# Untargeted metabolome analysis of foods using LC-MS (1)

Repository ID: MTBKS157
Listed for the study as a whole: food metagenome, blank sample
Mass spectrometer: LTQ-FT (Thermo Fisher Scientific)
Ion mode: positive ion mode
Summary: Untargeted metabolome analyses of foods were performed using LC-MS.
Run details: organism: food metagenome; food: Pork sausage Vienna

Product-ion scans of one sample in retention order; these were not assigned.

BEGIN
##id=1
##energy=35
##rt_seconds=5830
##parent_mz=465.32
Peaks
311.369: 269
446.430: 198
447.365: 1000
END

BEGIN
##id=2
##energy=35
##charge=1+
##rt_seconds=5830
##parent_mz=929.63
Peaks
423.459: 108
454.357: 106
464.303: 281
465.005: 140
466.409: 376
625.383: 146
645.653: 77
651.386: 263
667.466: 55
708.490: 38
759.954: 169
775.459: 90
782.650: 76
883.160: 176
911.487: 1000
END

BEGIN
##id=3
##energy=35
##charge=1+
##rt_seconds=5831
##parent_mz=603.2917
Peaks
217.237: 36
245.056: 31
269.235: 616
287.310: 738
298.924: 61
303.248: 47
305.357: 40
317.101: 232
335.107: 154
343.404: 129
361.349: 1000
371.016: 45
393.219: 46
407.269: 42
419.218: 33
433.258: 44
441.278: 83
449.274: 79
507.378: 30
517.334: 36
518.285: 31
543.403: 50
567.351: 36
571.332: 36
584.221: 34
585.261: 470
END

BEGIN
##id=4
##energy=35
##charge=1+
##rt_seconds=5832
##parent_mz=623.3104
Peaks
227.091: 91
228.155: 70
279.195: 45
312.211: 222
313.285: 243
366.313: 345
373.343: 66
390.145: 37
391.116: 31
392.221: 54
409.298: 31
418.425: 43
427.338: 62
437.082: 39
451.333: 88
453.395: 61
454.404: 39
455.254: 109
476.404: 51
496.577: 39
510.275: 33
511.242: 190
512.275: 447
521.839: 48
522.497: 99
538.417: 174
539.277: 779
540.407: 1000
541.262: 34
551.685: 32
552.434: 30
606.475: 39
607.363: 48
END

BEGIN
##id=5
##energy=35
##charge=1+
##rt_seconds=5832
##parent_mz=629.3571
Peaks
250.311: 32
252.205: 46
286.259: 71
335.404: 46
372.371: 212
404.330: 39
526.362: 153
544.287: 1000
545.497: 36
610.311: 95
611.393: 59
END

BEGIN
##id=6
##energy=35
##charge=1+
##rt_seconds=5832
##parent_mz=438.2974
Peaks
266.301: 44
420.308: 1000
421.338: 38
END

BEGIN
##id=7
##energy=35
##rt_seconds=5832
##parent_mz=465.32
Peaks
310.345: 271
311.353: 291
446.335: 732
447.345: 1000
END

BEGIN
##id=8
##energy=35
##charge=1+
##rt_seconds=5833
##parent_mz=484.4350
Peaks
323.262: 202
425.366: 1000
426.198: 36
END

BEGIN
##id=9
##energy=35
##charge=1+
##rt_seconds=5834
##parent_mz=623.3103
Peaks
200.194: 35
227.014: 61
228.280: 35
279.117: 49
312.179: 143
313.022: 112
366.309: 399
390.418: 46
392.324: 105
409.463: 33
426.980: 67
437.150: 62
451.376: 63
453.975: 63
455.257: 130
476.681: 39
484.057: 33
512.174: 455
522.217: 88
539.334: 607
540.346: 1000
566.684: 45
606.821: 91
END

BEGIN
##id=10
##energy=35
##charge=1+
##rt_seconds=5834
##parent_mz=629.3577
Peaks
252.137: 46
335.294: 59
372.267: 203
404.346: 41
526.433: 153
544.310: 1000
545.231: 57
610.320: 37
611.221: 36
END

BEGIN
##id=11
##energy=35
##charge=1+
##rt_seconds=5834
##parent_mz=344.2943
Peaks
112.006: 310
131.149: 74
135.050: 161
139.940: 45
175.006: 58
185.111: 94
194.047: 151
199.034: 50
208.060: 36
211.059: 71
214.191: 33
220.059: 39
222.165: 357
229.087: 45
231.205: 281
232.018: 54
240.912: 364
243.106: 78
246.270: 49
259.165: 1000
277.347: 44
280.174: 68
286.176: 124
295.046: 158
302.121: 37
309.175: 46
313.002: 207
314.289: 205
326.301: 655
END

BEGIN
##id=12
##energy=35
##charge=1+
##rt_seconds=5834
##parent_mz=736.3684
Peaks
367.966: 53
384.383: 42
468.098: 43
516.443: 69
538.499: 197
541.603: 36
542.339: 117
543.541: 69
561.250: 58
571.529: 32
577.594: 31
595.447: 46
597.301: 108
623.155: 1000
624.398: 31
651.659: 54
678.455: 53
717.449: 105
719.685: 130
END

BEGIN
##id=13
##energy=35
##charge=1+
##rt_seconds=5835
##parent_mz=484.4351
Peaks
144.147: 31
305.242: 46
322.681: 51
323.351: 121
341.413: 32
425.355: 1000
453.364: 88
END

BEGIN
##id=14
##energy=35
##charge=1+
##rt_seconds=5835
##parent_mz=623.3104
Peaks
227.137: 64
312.112: 222
453.233: 68
475.290: 104
510.307: 178
538.318: 1000
605.410: 32
END

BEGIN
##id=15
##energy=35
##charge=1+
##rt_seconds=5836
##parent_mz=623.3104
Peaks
312.165: 94
313.211: 122
366.324: 550
373.285: 36
390.287: 66
391.054: 30
392.258: 66
418.339: 53
427.299: 84
451.361: 85
455.346: 102
476.337: 116
477.312: 53
510.742: 79
511.490: 106
512.342: 289
522.550: 38
538.732: 242
539.411: 651
540.385: 1000
606.353: 42
607.456: 58
END

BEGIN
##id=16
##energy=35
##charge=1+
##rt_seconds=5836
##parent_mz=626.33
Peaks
307.073: 30
312.245: 43
364.249: 33
366.174: 454
367.271: 161
390.399: 59
391.705: 50
412.182: 30
427.263: 82
451.425: 116
452.378: 44
455.267: 118
456.434: 45
477.253: 31
512.345: 207
513.383: 119
522.354: 39
540.288: 1000
541.386: 438
542.202: 33
607.446: 30
608.410: 41
END

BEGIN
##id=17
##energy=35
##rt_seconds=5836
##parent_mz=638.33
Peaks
227.009: 63
313.115: 58
327.352: 1000
328.331: 366
353.221: 117
361.282: 85
378.293: 97
387.332: 199
392.403: 236
413.395: 103
414.085: 106
445.545: 94
446.150: 60
506.604: 73
522.164: 95
525.591: 120
534.326: 80
539.006: 218
552.779: 253
553.419: 217
554.983: 59
563.501: 286
564.970: 107
567.185: 371
568.190: 70
580.310: 169
581.672: 153
592.302: 58
594.805: 68
598.523: 92
601.033: 141
601.916: 123
605.469: 193
607.770: 120
619.586: 333
620.634: 458
END

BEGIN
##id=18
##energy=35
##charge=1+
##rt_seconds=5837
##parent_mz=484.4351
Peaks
235.152: 33
305.296: 50
323.168: 189
425.345: 1000
END

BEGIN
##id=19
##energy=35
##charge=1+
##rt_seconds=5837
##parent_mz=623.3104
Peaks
227.101: 35
312.250: 142
453.228: 66
475.278: 109
510.352: 163
538.246: 1000
END

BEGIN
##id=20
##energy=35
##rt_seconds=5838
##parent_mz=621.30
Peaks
260.824: 112
279.096: 55
287.142: 79
289.228: 109
299.205: 85
319.272: 153
361.428: 440
385.446: 126
437.753: 39
474.292: 62
488.506: 139
507.504: 149
508.279: 159
515.207: 78
528.550: 76
529.897: 96
530.949: 196
535.748: 145
544.613: 78
547.429: 72
548.384: 137
551.209: 45
559.456: 160
569.875: 116
570.702: 76
575.181: 91
576.734: 98
580.373: 255
586.657: 34
603.047: 1000
603.857: 193
END

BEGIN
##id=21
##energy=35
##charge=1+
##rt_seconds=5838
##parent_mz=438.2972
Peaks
408.195: 36
420.364: 1000
421.340: 143
END

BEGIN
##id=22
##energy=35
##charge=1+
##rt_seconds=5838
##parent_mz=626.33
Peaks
279.138: 39
312.355: 30
366.246: 664
367.278: 183
373.202: 42
390.264: 95
391.360: 32
392.324: 70
409.127: 32
418.252: 71
427.222: 102
428.252: 49
451.445: 143
452.335: 60
455.152: 123
456.230: 51
477.200: 51
512.296: 254
513.372: 157
522.501: 67
523.298: 33
540.271: 1000
541.297: 461
608.325: 42
END

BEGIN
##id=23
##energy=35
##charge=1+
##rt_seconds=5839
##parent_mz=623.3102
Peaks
227.065: 56
251.255: 36
312.230: 107
453.228: 77
475.354: 152
510.251: 115
538.332: 1000
END

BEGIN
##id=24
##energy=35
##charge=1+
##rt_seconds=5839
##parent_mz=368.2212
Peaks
111.958: 151
135.059: 199
215.149: 645
227.234: 79
232.228: 33
246.270: 1000
253.023: 38
255.151: 890
265.172: 154
283.161: 290
309.359: 35
350.297: 37
END

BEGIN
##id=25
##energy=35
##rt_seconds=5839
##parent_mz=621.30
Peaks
261.121: 40
277.015: 40
287.305: 70
309.233: 58
365.182: 46
379.456: 104
409.081: 35
415.166: 40
483.766: 36
489.463: 46
497.561: 35
507.536: 33
516.117: 40
517.593: 85
535.173: 40
535.891: 68
551.388: 54
558.360: 70
561.615: 126
563.446: 140
575.401: 107
577.599: 82
580.299: 55
585.575: 99
589.322: 70
602.674: 113
603.301: 1000
603.905: 44
608.238: 46
END

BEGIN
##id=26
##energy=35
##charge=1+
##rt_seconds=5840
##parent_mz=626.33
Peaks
228.191: 50
251.155: 40
253.184: 60
262.972: 43
279.250: 37
299.256: 33
305.219: 38
338.392: 39
348.287: 43
366.224: 1000
367.199: 266
368.206: 34
373.293: 43
390.301: 68
392.265: 149
393.326: 45
399.114: 34
400.287: 38
409.267: 54
411.368: 56
412.291: 41
427.270: 170
451.432: 309
455.252: 236
456.279: 38
477.373: 94
512.259: 301
513.385: 325
514.620: 32
522.379: 87
523.349: 84
539.721: 237
540.327: 989
541.419: 740
567.440: 55
608.490: 111
END

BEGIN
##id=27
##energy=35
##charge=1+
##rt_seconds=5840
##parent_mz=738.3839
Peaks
625.370: 1000
720.502: 31
END

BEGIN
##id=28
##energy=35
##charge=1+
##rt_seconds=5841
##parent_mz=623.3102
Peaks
251.178: 49
312.243: 66
453.143: 77
475.263: 101
476.328: 34
510.288: 149
511.412: 47
538.269: 1000
539.250: 391
END

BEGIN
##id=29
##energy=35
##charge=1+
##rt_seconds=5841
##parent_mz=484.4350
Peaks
305.278: 40
323.152: 212
324.317: 76
425.353: 1000
426.395: 491
END

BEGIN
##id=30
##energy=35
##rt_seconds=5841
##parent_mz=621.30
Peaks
237.822: 353
269.233: 367
287.318: 328
325.292: 114
334.074: 264
361.299: 285
401.680: 575
440.745: 1000
472.430: 114
533.783: 167
536.194: 786
571.003: 167
577.303: 814
603.352: 955
END

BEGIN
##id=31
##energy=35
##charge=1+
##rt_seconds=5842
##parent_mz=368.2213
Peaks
111.990: 107
132.914: 52
135.039: 321
149.048: 35
161.077: 37
172.895: 61
189.009: 39
215.123: 509
227.109: 76
232.295: 55
246.237: 1000
255.184: 967
265.210: 257
283.190: 537
322.881: 35
349.079: 41
350.359: 95
END

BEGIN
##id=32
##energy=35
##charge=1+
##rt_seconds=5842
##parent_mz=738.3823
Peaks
624.849: 115
625.492: 1000
END

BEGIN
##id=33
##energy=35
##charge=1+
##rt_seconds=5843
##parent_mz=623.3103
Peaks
251.271: 38
312.345: 59
453.094: 110
454.189: 67
475.270: 83
476.308: 47
510.273: 109
511.342: 73
538.281: 1000
539.301: 828
540.212: 33
606.491: 37
END

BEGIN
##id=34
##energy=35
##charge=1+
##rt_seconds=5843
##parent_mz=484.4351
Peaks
323.135: 198
324.045: 114
342.049: 102
425.315: 972
426.410: 1000
467.488: 64
468.483: 31
END

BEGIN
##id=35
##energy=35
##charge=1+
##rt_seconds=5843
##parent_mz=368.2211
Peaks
111.959: 88
132.978: 85
134.965: 211
172.861: 36
215.099: 629
225.069: 34
227.241: 152
243.099: 44
246.171: 1000
255.158: 936
265.155: 166
283.077: 523
332.229: 58
349.327: 42
350.401: 124
END

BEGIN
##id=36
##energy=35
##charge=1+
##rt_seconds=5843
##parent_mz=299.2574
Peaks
263.242: 41
281.225: 1000
END

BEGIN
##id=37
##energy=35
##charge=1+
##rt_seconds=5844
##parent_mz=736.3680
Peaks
625.356: 1000
720.702: 43
END

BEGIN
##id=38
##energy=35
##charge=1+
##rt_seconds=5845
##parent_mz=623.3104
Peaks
453.099: 79
475.332: 58
510.292: 100
511.372: 34
538.270: 1000
539.251: 378
END

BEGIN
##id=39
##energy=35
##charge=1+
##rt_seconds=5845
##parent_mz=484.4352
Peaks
306.249: 30
323.170: 165
324.334: 46
341.356: 56
425.351: 1000
426.439: 445
467.440: 80
END

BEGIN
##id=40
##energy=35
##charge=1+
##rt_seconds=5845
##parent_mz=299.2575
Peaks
281.210: 1000
END
